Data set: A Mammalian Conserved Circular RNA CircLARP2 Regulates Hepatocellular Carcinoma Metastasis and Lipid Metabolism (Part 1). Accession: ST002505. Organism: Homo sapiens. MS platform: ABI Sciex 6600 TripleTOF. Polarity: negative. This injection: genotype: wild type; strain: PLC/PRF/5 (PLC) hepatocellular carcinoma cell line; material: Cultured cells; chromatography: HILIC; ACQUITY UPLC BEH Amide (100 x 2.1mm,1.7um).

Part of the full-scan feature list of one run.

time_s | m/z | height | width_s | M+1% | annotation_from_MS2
53 | 143.108 | 1.2e4 | 7 | - |
59 | 241.074 | 1.3e4 | 8 | - | C12H9N4O2-
62 | 293.175 | 5.1e4 | 6 | 15 |
62 | 236.105 | 1.5e4 | 7 | 18 |
65 | 80.916 | 1.7e5 | 17 | - |
65 | 78.918 | 1.7e5 | 17 | - |
78 | 353.049 | 1.2e5 | 33 | 16 |
80 | 130.060 | 1.8e4 | 37 | 13 |
80 | 101.060 | 1.4e4 | 14 | 6 |
82 | 281.100 | 2.4e4 | 34 | - |
83 | 129.055 | 3.9e5 | 34 | - |
84 | 111.019 | 1.2e4 | 8 | 6 |
98 | 134.047 | 4.1e4 | 12 | - |
99 | 296.082 | 2.3e4 | 12 | 15 |
100 | 115.040 | 3.0e4 | 34 | - |
107 | 407.256 | 1.2e4 | 16 | 24 |
111 | 168.066 | 1.7e4 | 29 | - | pyridoxine, C8H11NO3 [M-H]-
113 | 150.056 | 1.0e4 | 32 | - |
117 | 746.520 | 1.5e4 | 22 | - |
118 | 242.176 | 1.9e4 | 9 | 13 | C13H24NO3-
121 | 816.579 | 1.7e4 | 17 | - |
124 | 158.061 | 3.7e4 | 58 | 12 |
126 | 744.556 | 8.0e4 | 17 | 36 |
126 | 716.526 | 4.0e4 | 15 | 38 |
129 | 121.029 | 3.5e4 | 16 | 7 |
133 | 365.119 | 1.6e4 | 14 | 19 |
135 | 192.049 | 1.2e4 | 13 | 13 |
140 | 60.017 | 1.8e4 | 137 | - |
140 | 776.563 | 1.5e4 | 13 | - |
140 | 772.534 | 5.2e4 | 6 | 42 |
141 | 774.546 | 3.4e4 | 7 | 39 |
141 | 802.593 | 1.1e4 | 8 | 49 | C44H85NO9P-
142 | 746.517 | 2.5e5 | 5 | 42 |
142 | 844.609 | 7.1e4 | 5 | 47 |
142 | 842.590 | 1.2e4 | 5 | 47 | C46H85NO10P-
143 | 748.529 | 1.1e5 | 6 | 31 |
143 | 770.574 | 7.7e4 | 5 | 43 | C43H82NO8P [M-H]-
143 | 771.576 | 3.3e4 | 6 | - |
143 | 720.500 | 2.3e4 | 5 | 44 |
143 | 768.554 | 1.7e4 | 8 | 41 |
144 | 722.514 | 1.1e5 | 5 | 43 | C41H74NO7P [M-H]-
144 | 816.579 | 4.6e4 | 5 | 41 | C44H83NO10P-
144 | 788.527 | 3.9e4 | 5 | 43 |
144 | 744.557 | 2.2e5 | 5 | 36 |
145 | 818.594 | 1.8e5 | 5 | 43 |
145 | 764.526 | 8.6e4 | 5 | 39 |
145 | 766.541 | 6.4e4 | 5 | 40 |
145 | 726.544 | 1.6e4 | 6 | 43 |
146 | 790.558 | 1.4e5 | 5 | 37 |
146 | 738.511 | 4.1e4 | 5 | 42 |
146 | 762.517 | 3.7e4 | 7 | 48 |
146 | 804.581 | 1.7e4 | 6 | 44 |
146 | 698.515 | 1.3e4 | 5 | 53 | C39H73NO7P-
146 | 716.524 | 1.5e5 | 5 | 39 |
146 | 700.526 | 2.1e4 | 8 | 40 | C39H75NO7P-
146 | 702.542 | 1.3e4 | 7 | 40 |
147 | 740.523 | 2.5e4 | 5 | 38 |
147 | 672.495 | 1.1e4 | 6 | 44 |
148 | 742.542 | 1.1e5 | 7 | 37 |
148 | 690.511 | 2.1e4 | 5 | 34 |
149 | 714.512 | 5.0e4 | 6 | 41 |
150 | 688.496 | 2.4e4 | 7 | 40 |
151 | 165.055 | 1.8e4 | 18 | 13 |
155 | 192.049 | 1.6e4 | 9 | 12 | C10H10NOS-
157 | 134.047 | 2.6e4 | 15 | - |
159 | 243.062 | 7.1e4 | 12 | 8 |
164 | 279.038 | 1.5e5 | 6 | 7 |
166 | 552.273 | 1.3e4 | 5 | 29 |
167 | 236.092 | 3.3e4 | 10 | 16 |
167 | 541.173 | 1.5e4 | 5 | 24 |
168 | 302.066 | 4.2e5 | 8 | 9 |
170 | 396.132 | 1.8e4 | 9 | 22 |
170 | 251.094 | 1.4e4 | 8 | 13 |
171 | 225.024 | 1.4e4 | 10 | - |
174 | 509.287 | 2.2e4 | 4 | 25 |
174 | 713.563 | 1.2e4 | 4 | 45 |
175 | 687.544 | 5.6e5 | 4 | 36 |
175 | 737.535 | 2.1e5 | 4 | 37 |
175 | 685.528 | 6.1e4 | 4 | 47 |
175 | 202.108 | 1.9e4 | 17 | 17 |
175 | 761.581 | 1.1e4 | 4 | 55 |
175 | 735.520 | 2.4e4 | 6 | 46 |
175 | 345.149 | 2.3e4 | 4 | 17 |
176 | 673.530 | 3.2e4 | 4 | 45 |
176 | 723.520 | 1.3e4 | 5 | 42 |
177 | 659.514 | 5.5e4 | 4 | 44 |
177 | 709.507 | 2.3e4 | 4 | - |
179 | 157.037 | 1.2e5 | 5 | 3 | Allantoin, C4H6N4O3 [M-H]-
179 | 114.030 | 2.0e4 | 6 | 4 |
180 | 204.066 | 5.1e4 | 11 | 10 |
181 | 162.041 | 7.0e4 | 14 | - |
183 | 896.586 | 3.1e4 | 4 | 41 |
183 | 329.191 | 1.5e4 | 5 | 14 |
184 | 464.314 | 1.8e4 | 5 | 22 |
185 | 524.275 | 4.0e4 | 4 | 26 |
185 | 462.300 | 2.2e4 | 4 | 23 | C23H45NO6P-
186 | 506.323 | 4.7e4 | 3 | 21 |
186 | 556.316 | 3.1e4 | 3 | 28 |
186 | 500.277 | 2.0e4 | 4 | 24 |
186 | 558.324 | 1.2e4 | 4 | 29 |
187 | 436.282 | 9.2e4 | 4 | 19 | C21H43NO6P-
188 | 480.308 | 3.9e4 | 5 | 21 | C23H47NO7P-
188 | 530.298 | 2.4e4 | 4 | 26 |
188 | 307.112 | 1.3e4 | 4 | 16 |
190 | 524.278 | 3.8e4 | 4 | 26 |
191 | 500.277 | 1.4e4 | 4 | - |
193 | 386.212 | 1.9e4 | 4 | 19 |
193 | 321.094 | 1.8e4 | 5 | 12 |
193 | 236.092 | 1.2e5 | 5 | 10 | N-lactoyl-phenylalanine, C12H15NO4 [M-H]-
193 | 478.293 | 4.2e4 | 4 | 20 |
193 | 436.951 | 1.2e4 | 6 | 12 |
193 | 832.513 | 1.1e4 | 10 | - |
195 | 139.984 | 1.7e4 | 10 | - |
196 | 909.550 | 3.6e4 | 3 | 55 |
196 | 911.566 | 3.2e4 | 3 | 43 |
196 | 885.547 | 9.1e5 | 3 | 37 |
196 | 883.534 | 5.9e5 | 3 | 43 |
196 | 899.568 | 1.3e4 | 4 | 50 |
196 | 907.539 | 1.3e4 | 5 | 64 |
197 | 871.536 | 2.8e4 | 3 | 42 |
197 | 881.520 | 2.8e4 | 4 | 58 |
198 | 873.549 | 2.9e4 | 4 | 42 |
198 | 857.519 | 1.7e5 | 3 | 41 |
198 | 875.566 | 1.1e4 | 5 | 48 |
199 | 861.549 | 4.0e5 | 4 | 38 |
199 | 859.532 | 1.6e5 | 4 | 39 |
199 | 786.529 | 1.8e4 | 10 | 48 |
200 | 847.538 | 1.6e4 | 5 | 53 |
200 | 732.482 | 1.1e4 | 9 | 45 |
201 | 833.520 | 1.5e5 | 3 | 50 |
201 | 835.531 | 6.6e4 | 3 | 39 |
201 | 398.264 | 2.6e4 | 3 | - | C20H36N3O5-
201 | 760.515 | 1.9e4 | 11 | 46 | C40H76NO10P [M-H]-
202 | 202.108 | 7.5e4 | 4 | 9 | C9H16NO4-
202 | 206.082 | 1.5e4 | 5 | 10 | N-acetylphenylalanine, C11H13NO3 [M-H]-
202 | 807.506 | 1.3e4 | 4 | 54 |
203 | 275.103 | 4.4e4 | 4 | 14 |
209 | 245.092 | 3.4e5 | 4 | 11 | N-Acetyltryptophan, C13H14N2O3 [M-H]-
209 | 203.083 | 1.5e4 | 4 | - |
211 | 489.237 | 1.6e4 | 4 | 23 |
214 | 220.065 | 5.0e4 | 3 | 7 |
215 | 267.072 | 2.8e5 | 11 | 8 |
216 | 344.111 | 1.1e4 | 3 | 20 |
219 | 457.117 | 1.3e4 | 3 | 21 |
219 | 371.093 | 4.5e5 | 3 | 14 |
219 | 181.050 | 2.6e5 | 3 | 7 |
219 | 163.041 | 2.9e4 | 6 | 9 |
219 | 135.044 | 2.1e4 | 3 | 8 |
219 | 405.064 | 2.0e4 | 3 | 23 |
219 | 359.076 | 1.2e4 | 4 | - |
220 | 163.039 | 2.8e4 | 4 | 9 |
221 | 188.092 | 1.8e4 | 3 | 12 |
223 | 190.054 | 3.3e4 | 4 | 7 |
223 | 564.250 | 2.2e4 | 4 | 29 |
224 | 330.149 | 9.1e4 | 5 | 14 |
225 | 252.087 | 7.0e5 | 4 | 9 |
225 | 208.066 | 5.1e4 | 5 | 10 | C7H14NO4S-
226 | 222.076 | 1.0e6 | 4 | 9 |
226 | 180.066 | 9.9e4 | 4 | - |
226 | 241.120 | 3.9e4 | 4 | 16 |
226 | 178.086 | 3.1e4 | 3 | - |
226 | 203.049 | 2.1e4 | 4 | - | C7H11N2O3S-
226 | 229.118 | 1.9e4 | 5 | - |
226 | 169.060 | 1.8e4 | 5 | 13 |
226 | 166.016 | 1.3e4 | 4 | - |
227 | 181.052 | 1.7e4 | 7 | - |
228 | 247.075 | 1.4e4 | 4 | - |
228 | 218.103 | 8.4e4 | 3 | 9 | C9H16NO5-
228 | 259.129 | 1.6e4 | 6 | - |
228 | 61.988 | 1.4e4 | 18 | - |
229 | 134.894 | 2.7e4 | 5 | - |
231 | 89.024 | 6.6e5 | 5 | 3 |
231 | 187.042 | 6.0e5 | 6 | 5 |
231 | 186.045 | 1.2e5 | 6 | - |
233 | 189.034 | 1.2e5 | 5 | 8 |
233 | 155.046 | 7.6e4 | 5 | 7 |
233 | 401.056 | 2.2e4 | 3 | 20 | C12H18N4NaO6S2-
233 | 143.046 | 1.5e4 | 5 | 6 |
233 | 160.061 | 1.9e4 | 4 | 7 |
234 | 111.019 | 1.1e4 | 5 | 6 |
236 | 249.078 | 4.6e4 | 4 | 9 |
236 | 522.282 | 1.6e4 | 4 | 23 | LPS 18:1, C24H46NO9P [M-H]-
236 | 524.301 | 1.2e4 | 6 | 30 |
236 | 248.081 | 1.1e4 | 4 | - |
239 | 621.303 | 1.9e4 | 4 | 27 |
239 | 623.318 | 1.4e4 | 4 | 28 |
239 | 233.060 | 1.3e4 | 4 | - |
241 | 619.290 | 2.4e4 | 3 | 25 |
242 | 599.320 | 1.6e5 | 3 | 22 |
242 | 220.065 | 6.4e4 | 4 | 6 | C8H14NO4S-
243 | 597.303 | 7.7e4 | 4 | 22 |
245 | 217.010 | 2.2e4 | 2 | - |
247 | 292.058 | 7.0e4 | 4 | 10 |
247 | 310.114 | 3.8e4 | 5 | 13 |
248 | 367.106 | 4.3e5 | 5 | 18 |
248 | 351.133 | 2.2e4 | 5 | 21 |
249 | 164.071 | 9.2e5 | 6 | 8 | C9H10NO2-
249 | 385.161 | 2.0e5 | 4 | 17 |
249 | 147.045 | 1.0e5 | 6 | 10 |
249 | 406.117 | 6.8e4 | 5 | 22 |
249 | 203.083 | 2.1e5 | 5 | 12 |
249 | 220.083 | 9.3e4 | 7 | 10 | C8H14NO6-
249 | 444.073 | 1.9e4 | 5 | - |
249 | 424.173 | 1.5e4 | 3 | - |
250 | 262.048 | 9.7e4 | 6 | 14 |
250 | 301.059 | 2.5e4 | 5 | 15 |
250 | 119.035 | 1.7e4 | 6 | - |
251 | 241.038 | 5.1e4 | 6 | 13 |
251 | 256.057 | 1.7e4 | 5 | - |
251 | 140.034 | 1.6e4 | 5 | - | C6H6NO3-
251 | 458.003 | 1.2e4 | 7 | 22 |
251 | 339.016 | 2.3e4 | 6 | - |
252 | 333.121 | 2.6e5 | 4 | 14 |
252 | 351.178 | 4.8e4 | 5 | 18 |
252 | 372.131 | 3.2e4 | 5 | 19 |
253 | 372.137 | 3.1e4 | 6 | 19 |
253 | 529.073 | 1.2e4 | 5 | 26 |
253 | 600.157 | 1.1e4 | 4 | 28 |
253 | 566.165 | 2.5e4 | 3 | 31 |
253 | 190.071 | 1.6e4 | 5 | 9 |
254 | 130.087 | 1.3e6 | 6 | 5 |
254 | 299.136 | 4.7e5 | 5 | 11 |
254 | 495.090 | 4.9e4 | 5 | 19 |
254 | 397.113 | 1.9e4 | 5 | 16 |
254 | 664.145 | 1.9e4 | 4 | 27 |
254 | 762.121 | 1.1e4 | 4 | 28 |
255 | 593.068 | 3.5e4 | 5 | 25 |
255 | 691.050 | 1.8e4 | 5 | 32 |
255 | 789.027 | 1.6e4 | 5 | - |
255 | 228.063 | 4.2e5 | 7 | 9 |
256 | 424.017 | 1.2e5 | 7 | 15 |
256 | 521.994 | 8.5e4 | 6 | 14 |
256 | 326.040 | 4.9e4 | 7 | 17 |
257 | 619.972 | 4.0e4 | 6 | 19 |
257 | 717.951 | 3.6e4 | 5 | 21 |
257 | 815.930 | 2.1e4 | 7 | 28 |
257 | 913.904 | 1.2e4 | 5 | 32 |
258 | 156.991 | 1.3e6 | 6 | 3 |
258 | 352.945 | 6.5e5 | 5 | 6 |
258 | 450.921 | 3.0e5 | 5 | 9 |
258 | 254.967 | 2.3e5 | 6 | 6 |
258 | 548.900 | 1.0e5 | 6 | 14 |
258 | 646.876 | 1.0e5 | 7 | 14 |
258 | 744.856 | 6.0e4 | 5 | 17 |
258 | 842.833 | 3.3e4 | 5 | 27 |
258 | 940.810 | 1.6e4 | 5 | 27 |
263 | 566.164 | 2.5e4 | 4 | - |
263 | 664.144 | 1.2e4 | 3 | - |
263 | 299.138 | 6.2e5 | 4 | 12 |
263 | 333.122 | 3.4e4 | 5 | - |
263 | 639.236 | 1.4e4 | 5 | 25 |
264 | 806.295 | 1.8e4 | 3 | - |
264 | 468.187 | 1.6e4 | 5 | - |
264 | 621.269 | 1.6e4 | 3 | 18 |
264 | 638.243 | 1.5e4 | 3 | - |
264 | 130.087 | 1.9e6 | 6 | 5 |
264 | 283.164 | 9.1e4 | 4 | 15 |
264 | 310.149 | 2.2e4 | 4 | - |
265 | 179.057 | 9.0e4 | 4 | - |
266 | 89.024 | 1.2e4 | 10 | 5 |
266 | 387.152 | 2.6e4 | 4 | - |
266 | 119.035 | 2.0e4 | 6 | 4 |
266 | 315.097 | 1.3e4 | 3 | - |
267 | 351.177 | 2.8e5 | 6 | 18 |
267 | 220.083 | 1.3e5 | 6 | 10 |
268 | 310.115 | 1.8e4 | 4 | 15 |
268 | 385.159 | 1.6e4 | 4 | 19 |
269 | 146.046 | 1.0e5 | 5 | 8 | C5H8NO4-
269 | 367.135 | 5.1e4 | 4 | 16 |
269 | 310.111 | 1.6e4 | 5 | 17 |
270 | 403.114 | 2.0e4 | 3 | 16 |
270 | 408.133 | 2.0e4 | 6 | 20 |
270 | 475.167 | 2.0e4 | 7 | - |
271 | 459.194 | 1.9e4 | 5 | 16 | C18H32N2NaO10-
272 | 218.103 | 1.5e6 | 6 | 6 |
272 | 439.194 | 8.3e4 | 6 | 17 |
272 | 449.158 | 4.4e4 | 6 | 16 |
272 | 437.215 | 3.5e4 | 4 | - | C18H33N2O10-
272 | 88.040 | 3.1e4 | 7 | 4 |
272 | 199.038 | 2.1e4 | 6 | - | C5H12O6P-
273 | 146.081 | 2.2e4 | 8 | - |
275 | 116.035 | 2.4e4 | 5 | 4 |
275 | 257.064 | 1.4e4 | 13 | - |
275 | 74.024 | 1.1e4 | 4 | - |
275 | 217.120 | 1.1e4 | 3 | - |
275 | 369.134 | 1.7e5 | 7 | 12 |
275 | 160.061 | 1.6e5 | 6 | 6 |
275 | 148.043 | 1.5e5 | 8 | - |
275 | 258.056 | 4.9e4 | 13 | - |
277 | 256.059 | 1.8e5 | 13 | - |
277 | 335.051 | 1.9e4 | 7 | 16 |
277 | 319.076 | 1.8e4 | 6 | - |
282 | 61.988 | 1.6e4 | 11 | - |
284 | 128.035 | 2.2e5 | 6 | 5 |
284 | 381.151 | 1.0e5 | 6 | 15 |
284 | 179.056 | 1.1e4 | 3 | - |
285 | 359.086 | 1.9e5 | 3 | 10 |
285 | 347.068 | 1.4e5 | 2 | 11 |
285 | 343.111 | 6.4e4 | 3 | 8 |
285 | 331.095 | 5.9e4 | 3 | 13 |
285 | 329.110 | 2.4e4 | 2 | - |
285 | 335.051 | 2.4e4 | 2 | - |
286 | 242.064 | 1.8e4 | 3 | 9 |
286 | 141.016 | 3.0e4 | 7 | - |
286 | 246.021 | 2.2e4 | 5 | - |
286 | 60.017 | 2.2e4 | 79 | - |
290 | 156.990 | 1.1e6 | 9 | 3 |
290 | 450.922 | 2.3e5 | 8 | 10 |
290 | 548.897 | 9.3e4 | 4 | 12 |
290 | 646.877 | 8.5e4 | 7 | 14 |
290 | 744.855 | 4.6e4 | 7 | 24 |
290 | 842.832 | 2.5e4 | 7 | 27 |
290 | 352.945 | 5.1e5 | 8 | 7 |
290 | 254.968 | 2.1e5 | 9 | 8 |
290 | 548.900 | 8.1e4 | 8 | 14 |
290 | 940.811 | 1.5e4 | 7 | 31 |
292 | 376.020 | 1.6e4 | 6 | 20 |
292 | 413.976 | 8.7e4 | 6 | 16 |
292 | 511.955 | 6.4e4 | 6 | 22 |
292 | 507.980 | 6.1e4 | 7 | 15 |
292 | 609.933 | 3.6e4 | 6 | 23 |
292 | 707.913 | 3.0e4 | 5 | 19 |
292 | 703.939 | 2.9e4 | 6 | 21 |
292 | 163.041 | 1.5e4 | 8 | - |
292 | 317.998 | 1.3e4 | 7 | - |
292 | 805.888 | 1.3e4 | 5 | 22 |
292 | 317.003 | 1.1e4 | 7 | - |
292 | 666.987 | 1.1e4 | 6 | 31 |
293 | 181.071 | 7.5e4 | 15 | 10 | C6H14O6 [M-H]-
293 | 312.026 | 4.3e4 | 7 | 11 |
293 | 605.961 | 3.3e4 | 5 | 16 |
293 | 471.033 | 2.1e4 | 7 | 20 |
293 | 801.916 | 1.9e4 | 5 | 21 |
293 | 569.012 | 1.7e4 | 6 | 27 |
293 | 467.064 | 1.4e4 | 7 | 24 |
293 | 373.058 | 1.2e4 | 5 | 18 |
294 | 214.049 | 2.6e5 | 6 | 7 |
294 | 278.043 | 1.3e5 | 7 | 14 |
294 | 410.003 | 9.8e4 | 7 | 10 |
294 | 335.101 | 4.9e4 | 5 | 17 |
294 | 467.058 | 1.9e4 | 7 | 18 |
294 | 565.040 | 1.4e4 | 5 | 26 |
294 | 116.071 | 3.2e5 | 7 | 5 |
294 | 180.066 | 2.5e5 | 7 | - |
294 | 218.022 | 1.8e5 | 7 | 9 |
294 | 271.108 | 1.0e5 | 6 | - |
294 | 315.999 | 9.0e4 | 6 | - |
294 | 437.052 | 2.9e4 | 5 | - |
294 | 415.978 | 1.7e4 | 6 | 26 |
294 | 475.008 | 1.4e4 | 6 | - |
294 | 399.097 | 1.1e4 | 6 | - |
296 | 394.028 | 1.9e4 | 3 | 12 |
296 | 532.925 | 1.5e4 | 3 | - |
296 | 495.981 | 1.3e4 | 4 | - |
296 | 630.899 | 1.2e4 | 3 | - |
297 | 336.970 | 9.5e4 | 3 | 8 |
297 | 238.996 | 7.7e4 | 5 | - |
297 | 434.948 | 4.5e4 | 3 | 10 |
297 | 300.024 | 3.0e4 | 3 | 14 |
297 | 398.003 | 1.5e4 | 4 | - |
298 | 198.074 | 1.5e5 | 4 | 7 |
298 | 238.993 | 8.0e4 | 6 | 7 |
298 | 418.976 | 5.7e4 | 4 | - |
298 | 124.007 | 2.8e4 | 6 | - |
298 | 378.052 | 2.0e4 | 3 | - |
298 | 598.954 | 1.8e4 | 3 | - |
298 | 255.133 | 1.7e4 | 5 | 14 |
298 | 516.953 | 1.7e4 | 5 | - |
298 | 614.929 | 1.2e4 | 3 | - |
298 | 320.998 | 1.5e5 | 3 | 8 |
298 | 402.999 | 1.1e5 | 4 | 10 |
298 | 262.069 | 3.2e4 | 5 | - |
298 | 500.976 | 3.1e4 | 2 | 10 |
298 | 280.078 | 2.6e4 | 5 | 9 |
298 | 680.961 | 2.1e4 | 3 | 19 |
298 | 382.032 | 2.0e4 | 3 | - |
298 | 202.049 | 1.6e4 | 5 | 12 |
298 | 460.059 | 1.5e4 | 4 | - |
298 | 464.033 | 1.5e4 | 3 | - |
298 | 206.011 | 1.4e4 | 5 | - |
298 | 233.086 | 1.4e4 | 5 | - |
298 | 762.966 | 1.3e4 | 3 | - |
299 | 362.082 | 5.2e4 | 6 | 12 |
299 | 664.985 | 3.3e4 | 4 | 17 |
299 | 746.989 | 2.6e4 | 3 | 19 |
299 | 366.055 | 2.4e4 | 5 | 19 |
299 | 546.031 | 1.2e4 | 5 | 22 |
299 | 628.034 | 1.1e4 | 2 | 15 |
300 | 485.002 | 6.5e4 | 5 | - |
300 | 444.083 | 4.2e4 | 6 | 12 |
300 | 448.056 | 2.7e4 | 6 | 21 |
300 | 530.061 | 2.0e4 | 5 | 21 |
300 | 263.095 | 1.7e4 | 7 | - |
300 | 582.983 | 1.6e4 | 5 | - |
300 | 828.995 | 1.6e4 | 3 | - |
300 | 649.008 | 1.2e5 | 5 | 16 |
300 | 567.006 | 1.1e5 | 4 | 15 |
300 | 731.012 | 9.4e4 | 4 | 19 |
300 | 813.015 | 4.8e4 | 5 | 22 |
300 | 526.088 | 2.5e4 | 7 | 17 |
